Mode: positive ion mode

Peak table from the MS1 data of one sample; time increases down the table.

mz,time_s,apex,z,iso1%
990.820,249,4.7e3,-,-
788.616,249,3.5e3,-,-
783.558,249,3.4e3,-,-
991.175,249,4.7e3,-,-
990.062,249,4.7e3,-,-
991.348,250,3.3e3,-,-
256.951,250,2.7e3,-,-
771.074,250,2.6e3,-,-
988.531,250,9.0e3,-,-
848.776,251,2.9e3,-,-
848.612,251,2.8e3,3,87
213.144,252,3.5e3,-,-
856.459,252,3.3e3,-,-
998.874,252,2.9e3,-,-
856.180,252,2.7e3,-,-
998.712,252,2.7e3,-,-
487.153,252,3.2e3,-,-
856.333,253,3.5e3,-,-
266.170,253,4.1e3,-,-
357.137,253,3.5e3,-,-
226.178,254,2.9e3,-,-
307.178,255,6.3e3,1,23
782.559,255,3.1e3,-,-
158.959,255,5.8e3,-,-
147.038,255,2.6e3,-,-
314.136,255,5.6e3,-,-
282.907,256,3.4e3,-,-
247.244,256,1.7e4,1,8
292.073,256,3.3e3,-,-
479.143,256,1.7e4,1,20
290.075,256,6.5e3,-,-
929.133,257,4.3e3,-,-
851.952,257,3.3e3,-,-
202.216,257,6.5e3,-,-
857.111,257,5.3e3,-,-
782.569,257,2.6e3,-,-
929.313,258,3.0e3,-,-
987.993,259,3.9e3,-,-
236.999,259,2.9e3,-,-
245.135,259,3.5e3,-,-
